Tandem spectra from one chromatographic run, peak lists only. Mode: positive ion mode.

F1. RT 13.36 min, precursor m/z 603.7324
s 30-100% at m/z 594.959,587.305,586.078,585.861,585.229,584.320,582.829,568.242,567.602,567.271,566.383,562.804,559.306,547.084,546.477,544.458,484.456,483.356,471.178,467.279,462.286,460.116,417.491,415.147,396.652,395.180,309.116.
m 5-30% at m/z 592.858,586.873,571.106,569.370,549.272,538.959,473.208,425.329,348.241.

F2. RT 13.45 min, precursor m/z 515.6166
s 30-100% at m/z 512.501,507.257,499.324,498.212,497.368,496.379,488.303,484.200,405.273,395.379,341.121,320.247,284.260.
m 5-30% at m/z 501.522,494.763,473.063,469.312,461.178,456.353,435.339,429.363,428.247,426.123,422.210,419.241,416.210,403.117,396.154,357.251,319.208,287.053,280.074,276.273,233.005,232.056,229.115.

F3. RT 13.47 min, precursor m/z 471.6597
s 30-100% at m/z 455.335,453.266,452.276,451.279,397.194,188.052.
m 5-30% at m/z 469.125,467.076,442.167,438.464,437.275,428.368,427.280,426.342,425.294,424.273,414.241,413.298,410.327,409.309,392.244,391.680,386.320,383.244,374.209,352.275,351.310,344.366,322.192,313.169,293.122,287.804,287.143,263.213,190.123,183.209.

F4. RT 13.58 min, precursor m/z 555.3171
s 30-100% at m/z 539.323,537.330,536.399,535.070,511.199,493.170,327.157.
m 5-30% at m/z 538.353,538.047,537.051,534.386,519.479,518.516,517.304,514.990,512.097,478.237,472.460,470.303,469.270,467.145,457.317,450.210,449.195,448.761,444.147,405.334,404.207,373.209,371.168,345.143,332.234,315.163,299.281,282.210,245.048.

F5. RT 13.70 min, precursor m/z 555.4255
s 30-100% at m/z 511.211,378.255.
m 5-30% at m/z 549.897,540.399,539.372,537.277,536.462,536.221,535.339,519.501,515.951,515.036,513.136,512.025,509.353,497.010,494.355,493.151,477.490,472.366,449.217,435.298,424.322,415.241,404.292,391.430,391.136,377.950,376.254,375.142,372.415,371.238,341.207,327.180,274.063,265.051.

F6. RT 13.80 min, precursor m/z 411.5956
s 30-100% at m/z 395.319,393.325,354.194,353.181,287.134,285.133,270.102,269.089,191.038,173.047.
m 5-30% at m/z 394.226,390.439,375.292,374.199,353.391,323.188,311.086,309.212,284.088,271.103,267.163,259.158,252.151,251.135,241.140,230.113,229.112,227.069,213.116,211.083,201.064,199.104,189.046,159.087,142.998,121.077.

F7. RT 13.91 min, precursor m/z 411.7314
s 30-100% at m/z 395.286,394.255,393.288,353.245,287.188,285.095,269.136.
m 5-30% at m/z 392.252,376.306,375.306,355.335,341.161,340.376,327.135,295.179,286.110,271.138,266.988,258.120,251.130,250.102,239.103,231.225,229.015,227.082,211.055,201.111,199.125,197.063,191.003,173.082,161.075,157.092,149.052,145.048,137.083.

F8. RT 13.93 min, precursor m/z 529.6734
s 30-100% at m/z 513.342,512.312,511.199,464.366,379.089,247.049.
m 5-30% at m/z 523.212,511.453,509.211,508.609,494.366,491.959,489.152,486.221,485.453,483.241,470.459,457.303,441.195,432.209,429.214,415.147,413.465,410.303,409.334,407.084,397.209,395.241,373.960,368.271,318.991,314.209,308.303,297.084,252.803,198.116.

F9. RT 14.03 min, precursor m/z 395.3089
s 30-100% at m/z 377.270,311.208,293.185,269.158.
m 5-30% at m/z 378.307,337.218,335.276,326.124,325.214,312.143,308.160,307.217,297.243,294.187,283.204,272.153,271.143,270.195,268.145,253.097,252.150,251.130,241.134,237.119,227.108,215.135,211.134,199.116,173.073.
w 0-5% at m/z 376.325,321.202,309.068,267.070,213.121,185.184,159.077.

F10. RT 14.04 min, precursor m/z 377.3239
s 30-100% at m/z 293.182,251.090,171.100,159.112,157.068.
m 5-30% at m/z 335.193,307.195,297.179,294.160,283.141,279.108,269.178,265.123,254.114,253.117,252.092,251.241,250.121,249.158,237.100,227.151,225.180,223.085,215.078,213.099,211.162,209.049,199.141,197.107,195.097,185.058,173.111,172.069,160.166,158.070,154.988.

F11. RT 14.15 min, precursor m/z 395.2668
s 30-100% at m/z 377.307,311.177,293.204,269.188,251.162.
m 5-30% at m/z 378.274,376.340,375.275,337.236,335.199,325.210,323.256,312.226,309.208,307.213,297.162,294.171,283.174,271.143,270.228,268.170,267.161,265.152,253.188,241.113,237.133,227.097,223.083,215.115,201.098,197.123,185.137,173.083,171.094.
w 0-5% at m/z 367.271,213.112.

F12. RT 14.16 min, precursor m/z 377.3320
s 30-100% at m/z 293.211,251.122.
m 5-30% at m/z 335.188,321.193,311.260,307.225,297.181,294.211,283.196,279.177,269.185,253.151,252.128,250.135,249.171,237.107,227.161,225.142,223.078,213.144,209.097,199.141,197.084,195.104,183.104,171.102,159.094,157.111,155.004.
w 0-5% at m/z 309.200,308.175,281.200,265.170,211.109,185.097,142.030.

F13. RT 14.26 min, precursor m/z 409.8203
s 30-100% at m/z 393.250,311.135,285.129,283.124.
m 5-30% at m/z 392.253,391.288,391.062,383.250,377.307,375.286,365.400,364.166,353.236,341.163,339.204,337.084,323.133,322.193,309.160,297.207,296.085,286.122,284.136,281.201,269.094,267.125,257.110,241.083,229.083,209.195,194.988,191.028,189.046,159.040,155.068,133.169.

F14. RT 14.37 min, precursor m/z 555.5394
s 30-100% at m/z 538.384,521.496,511.173,503.451,467.072,462.214,451.330,387.084.
m 5-30% at m/z 553.602,539.433,537.108,536.424,535.750,534.678,519.354,513.368,512.210,511.340,482.928,449.218,442.246,420.304,417.084,402.209,381.365,370.400,362.147,360.212,350.429,318.084,298.248,296.310,243.147,225.116,211.877,184.834.

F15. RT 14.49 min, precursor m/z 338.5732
s 30-100% at m/z 321.281,303.281.
m 5-30% at m/z 322.311,304.205,254.188,247.208,226.192,212.149,163.131,153.096,149.138,139.096,135.072,125.052,121.091.
w 0-5% at m/z 240.085,233.136,219.169,207.234,191.172,181.096,179.140,177.143,151.043,128.061,111.118.

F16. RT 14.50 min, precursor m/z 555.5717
s 30-100% at m/z 511.225,493.166.
m 5-30% at m/z 553.495,539.252,538.380,537.124,536.783,536.026,535.299,526.366,523.491,519.550,514.112,512.189,495.300,494.262,469.304,468.188,467.181,450.174,449.241,441.272,438.273,423.162,414.397,395.263,386.129,379.181,375.128,371.094,361.056,342.928,313.260,300.982,298.346,194.209.

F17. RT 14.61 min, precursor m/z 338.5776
s 30-100% at m/z 321.264,303.278.
m 5-30% at m/z 322.312,304.299,282.299,268.244,247.159,212.142,205.216,191.186,177.093,170.172,163.171,151.146,149.150,139.095,135.115,121.028,109.097.
w 0-5% at m/z 265.183,251.139,240.191,237.254,233.174,226.166,221.215,209.168,193.168,184.044,181.122,137.111,111.128,107.101.

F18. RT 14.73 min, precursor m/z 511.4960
s 30-100% at m/z 509.496,493.367,492.348,468.173,467.193,449.170,423.157,327.150.
m 5-30% at m/z 495.279,494.214,493.105,480.259,468.991,467.312,466.318,465.402,450.194,449.309,444.327,424.116,409.178,405.159,394.682,379.112,377.356,367.709,362.185,317.033,298.054,297.069,294.959,283.096,256.268,255.225,244.084,180.944.

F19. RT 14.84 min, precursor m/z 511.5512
s 30-100% at m/z 467.130,423.168,377.317,255.143.
m 5-30% at m/z 501.826,495.373,494.368,494.186,493.199,480.336,479.274,475.959,468.171,466.396,465.553,464.202,453.458,450.375,449.266,449.022,447.231,445.334,440.272,407.272,405.055,401.303,369.084,335.994,328.147,327.272,313.116,283.232,275.209,256.112,213.057,209.053.

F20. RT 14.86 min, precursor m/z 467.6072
s 30-100% at m/z 450.176,429.272,423.210,421.273,419.167,406.150,377.209,363.272,341.220,337.115,299.116,297.084,283.108.
m 5-30% at m/z 449.689,449.250,449.105,447.502,440.678,437.116,431.147,422.368,420.899,420.129,407.398,380.199,379.741,379.141,354.169,339.165,297.709,239.067,217.160,216.803,197.084,152.053,132.907.

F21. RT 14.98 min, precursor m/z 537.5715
s 30-100% at m/z 255.109.
m 5-30% at m/z 491.368,256.111,213.022,197.091.

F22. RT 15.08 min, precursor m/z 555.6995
s 30-100% at m/z 512.178,511.261.
m 5-30% at m/z 542.445,539.277,538.147,537.363,537.109,536.354,498.272,493.211,487.459,483.259,471.116,468.208,467.709,449.139,444.338,386.343,378.303,377.423,376.428,375.179,371.167,361.058,333.124,327.152,322.241,315.117,313.149,300.993,291.116,286.897,259.067,222.022,213.105,177.022.

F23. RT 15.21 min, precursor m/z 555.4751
s 30-100% at m/z 512.382,511.255.
m 5-30% at m/z 538.836,537.937,537.734,537.303,537.070,536.461,524.242,522.334,521.444,519.289,493.175,477.397,469.149,467.194,449.274,446.429,439.319,405.170,381.118,380.331,377.362,371.104,361.137,360.053,327.196,317.073,304.053,301.127,287.084,283.036,270.053,258.147,232.991,191.134.

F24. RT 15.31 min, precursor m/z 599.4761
s 30-100% at m/z 597.448,555.244,315.187,314.110.
m 5-30% at m/z 582.513,582.258,557.271,556.240,537.252,524.195,511.109,500.366,493.107,489.366,487.084,467.420,467.101,449.058,438.491,433.428,423.215,406.147,361.119,345.137,331.201,317.157,313.081,289.147,273.040,272.147,271.090,259.053,257.034,256.089,255.045,189.022.

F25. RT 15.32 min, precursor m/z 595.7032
s 30-100% at m/z 313.145,255.123.
m 5-30% at m/z 578.279,577.248,314.162,271.105,256.126.
w 0-5% at m/z 213.090.

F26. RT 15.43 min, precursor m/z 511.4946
s 30-100% at m/z 494.282,493.486,493.207,467.105,465.202,449.148,423.226,396.226,361.025,327.143,283.157,273.022.
m 5-30% at m/z 496.179,495.366,495.187,491.272,479.334,477.428,469.212,467.244,454.554,405.210,404.397,398.459,379.044,353.303,325.178,323.209,317.167,298.084,261.089,257.252,241.022,230.211,205.053,200.023.

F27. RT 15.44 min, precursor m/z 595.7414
s 30-100% at m/z 313.177.
m 5-30% at m/z 578.198,577.247,511.262,314.151,271.087,255.102.
w 0-5% at m/z 213.107.

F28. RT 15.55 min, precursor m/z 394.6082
s 30-100% at m/z 323.212,322.214,134.075.
m 5-30% at m/z 337.384,324.224,282.175,269.273,268.116,210.009,135.059.
w 0-5% at m/z 322.868,321.932,308.216,283.216,213.084,133.054.

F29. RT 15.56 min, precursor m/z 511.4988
s 30-100% at m/z 495.056,467.285,450.209,441.053,423.110,405.077,327.068,283.194,215.041,176.991,161.071.
m 5-30% at m/z 494.212,492.365,481.335,468.270,466.996,465.428,464.460,451.085,449.078,408.303,406.053,379.272,340.146,334.959,328.270,309.145,286.085,284.115,274.928,255.239,239.209,198.959,197.118,185.085,172.990.

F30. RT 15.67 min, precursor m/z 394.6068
s 30-100% at m/z 323.209,134.082.
m 5-30% at m/z 337.242,336.240,324.233,322.238,282.172,268.148,135.051.
w 0-5% at m/z 351.250,295.163,269.105,252.108,251.127.

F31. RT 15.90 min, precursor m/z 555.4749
s 30-100% at m/z 537.168,526.544,524.222,511.161,493.238,449.149,423.277,405.163,316.991,305.119.
m 5-30% at m/z 553.575,538.325,537.425,535.209,520.303,519.461,513.391,513.147,512.310,509.272,497.553,494.139,484.396,467.305,434.367,417.272,412.334,399.178,378.964,373.178,371.241,361.080,306.022,255.147,244.015,211.116.

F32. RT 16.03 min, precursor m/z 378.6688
s 30-100% at m/z 309.221,295.212,293.201,253.157,251.122,159.129.
m 5-30% at m/z 310.204,307.183,297.215,294.142,283.200,281.200,269.213,267.189,255.179,254.167,252.154,239.197,227.187,225.117,213.153,211.139,209.069,201.200,199.122,197.106,187.167,185.139,183.090,173.157,171.105,157.147,155.061,145.105,143.070,131.095.

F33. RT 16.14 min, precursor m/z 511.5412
s 30-100% at m/z 495.308,468.251,467.191,423.166,327.111,325.198,283.165.
m 5-30% at m/z 501.209,494.086,493.378,493.172,469.197,465.128,464.452,454.115,449.191,437.182,430.054,424.427,423.302,405.172,401.241,395.126,387.309,385.226,379.101,357.272,335.175,317.081,298.008,279.273,270.209,261.325,256.286,213.209,178.114.

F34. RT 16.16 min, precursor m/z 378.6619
s 30-100% at m/z 309.169,295.162,293.188,283.156,253.167,199.123,171.064,159.074.
m 5-30% at m/z 323.205,307.134,297.197,294.079,285.277,282.255,281.187,269.184,267.172,255.176,251.130,239.182,227.075,225.147,215.138,213.044,211.101,201.159,197.089,185.089,173.098,160.088,157.071,147.140,142.060,133.070,131.081,129.084.

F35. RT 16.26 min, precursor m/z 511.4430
s 30-100% at m/z 495.301,494.268,493.394,468.194,467.230,467.057,465.370,464.184,449.104,392.275,379.163,327.178,283.078,209.178.
m 5-30% at m/z 494.055,493.047,481.209,470.460,464.959,455.380,450.218,431.104,421.147,411.209,397.162,388.115,387.428,377.212,361.113,302.053,293.366,273.077,257.116,244.972,225.241,216.960.

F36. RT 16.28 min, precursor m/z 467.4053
s 30-100% at m/z 451.200,423.184,421.184,283.256,239.070.
m 5-30% at m/z 465.143,463.224,450.350,449.241,448.348,447.151,442.398,439.835,425.418,424.214,419.092,412.753,406.051,405.150,391.182,361.186,354.999,352.246,349.188,343.209,337.173,336.100,328.195,317.314,317.059,273.092,243.057,231.043,216.959,212.075,133.132.

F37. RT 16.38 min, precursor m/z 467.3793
s 30-100% at m/z 423.181,421.290,354.998,335.113,283.150,239.099,196.136.
m 5-30% at m/z 451.322,450.304,449.517,449.210,449.031,448.174,447.387,443.429,436.517,432.205,414.381,405.095,390.209,385.084,379.192,366.268,345.245,326.897,313.084,307.084,282.773,267.022,242.928,226.932,217.057,168.151,163.153,133.112,131.044.

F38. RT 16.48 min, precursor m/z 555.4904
s 30-100% at m/z 519.451,511.189,467.169,327.182.
m 5-30% at m/z 537.081,536.299,521.334,520.255,515.553,514.459,512.221,510.354,509.334,493.094,483.247,465.053,461.320,449.289,423.115,410.303,405.102,389.459,371.177,358.116,349.173,340.209,331.272,323.356,317.105,314.933,305.241,274.115,237.147,219.006,191.147,153.053.

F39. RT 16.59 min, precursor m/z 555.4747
s 30-100% at m/z 512.204,511.239,405.089.
m 5-30% at m/z 553.428,538.352,537.366,525.991,523.803,519.363,493.178,477.303,468.190,467.208,466.366,449.278,443.209,433.272,427.303,392.241,371.242,371.063,361.129,346.303,336.116,327.058,324.272,298.335,259.084,257.057,243.053.
w 0-5% at m/z 494.177,478.272,470.428,316.147,306.053,274.147.

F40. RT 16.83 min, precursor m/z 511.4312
s 30-100% at m/z 493.150,492.385,468.237,467.199,465.333,423.092,327.147,283.044,256.258.
m 5-30% at m/z 509.209,495.272,495.063,461.371,449.138,423.991,406.116,389.362,380.178,379.169,377.367,374.210,361.053,349.100,342.209,317.157,315.244,301.073,284.174,274.115,272.959,257.100,248.022,229.990,170.116,163.084,156.053.

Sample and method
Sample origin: Fungi
MS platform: amaZon X
Preparation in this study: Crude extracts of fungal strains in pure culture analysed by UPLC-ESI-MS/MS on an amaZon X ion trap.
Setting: root endosphere isolate
Method: UPLC-ESI-MS/MS, amaZon X
Material: crude extract of pure fungal culture
Title: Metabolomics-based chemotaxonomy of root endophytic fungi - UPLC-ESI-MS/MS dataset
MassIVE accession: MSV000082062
